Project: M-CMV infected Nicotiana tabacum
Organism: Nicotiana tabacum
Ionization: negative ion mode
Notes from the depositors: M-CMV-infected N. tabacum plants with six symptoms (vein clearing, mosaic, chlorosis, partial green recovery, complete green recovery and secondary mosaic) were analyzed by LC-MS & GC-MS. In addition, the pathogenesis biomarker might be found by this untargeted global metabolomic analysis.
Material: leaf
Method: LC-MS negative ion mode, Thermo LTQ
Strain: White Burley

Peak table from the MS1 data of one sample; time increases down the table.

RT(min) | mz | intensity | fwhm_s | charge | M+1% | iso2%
0.10 | 111.0 | 8.5e2 | 7 | - | - | -
0.29 | 222.2 | 9.5e2 | 5 | - | - | -
0.37 | 266.8 | 7.6e2 | 21 | - | - | -
0.49 | 282.5 | 6.6e2 | 4 | - | - | -
0.53 | 178.1 | 7.3e2 | 11 | - | - | -
0.56 | 381.5 | 4.4e3 | 2 | - | - | -
0.56 | 391.1 | 3.9e3 | 3 | 1 | 9 | -
0.56 | 405.1 | 3.7e3 | 2 | 1 | 21 | -
0.56 | 613.0 | 3.3e3 | 2 | 1 | 20 | 6
0.56 | 205.0 | 2.2e3 | 2 | - | - | -
0.56 | 407.1 | 2.2e3 | 2 | - | - | -
0.56 | 290.6 | 2.1e3 | 1 | - | - | -
0.56 | 598.1 | 1.4e3 | 1 | 1 | 51 | -
0.56 | 246.8 | 1.3e3 | 1 | - | - | -
0.56 | 390.1 | 1.1e3 | 2 | - | - | -
0.57 | 638.3 | 2.0e3 | 2 | 1 | 36 | -
0.57 | 85.1 | 1.7e3 | 4 | - | - | -
0.57 | 596.3 | 1.7e3 | 2 | - | - | -
0.57 | 280.1 | 9.1e2 | 1 | - | - | -
0.60 | 434.6 | 7.7e2 | 3 | - | - | -
0.60 | 294.9 | 5.1e3 | 3 | - | - | -
0.60 | 243.0 | 4.0e3 | 2 | - | - | -
0.61 | 430.9 | 5.3e3 | 2 | - | - | -
0.61 | 300.2 | 5.2e3 | 2 | - | - | -
0.61 | 188.1 | 3.3e3 | 2 | - | - | -
0.62 | 540.9 | 6.1e3 | 3 | - | - | -
0.62 | 551.9 | 5.6e3 | 4 | - | - | -
0.62 | 479.9 | 4.7e3 | 4 | - | - | -
0.62 | 445.0 | 4.7e3 | 2 | - | - | -
0.62 | 480.9 | 4.6e3 | 3 | - | - | -
0.62 | 409.1 | 3.8e3 | 2 | - | - | -
0.62 | 151.0 | 6.0e3 | 3 | - | - | -
0.62 | 270.1 | 5.8e3 | 2 | - | - | -
0.62 | 303.0 | 5.3e3 | 4 | - | - | -
0.62 | 384.8 | 5.1e3 | 2 | - | - | -
0.62 | 424.9 | 5.0e3 | 2 | - | - | -
0.62 | 331.1 | 4.9e3 | 2 | - | - | -
0.62 | 398.1 | 4.7e3 | 7 | - | - | -
0.62 | 257.0 | 4.4e3 | 2 | - | - | -
0.62 | 394.1 | 4.3e3 | 2 | - | - | -
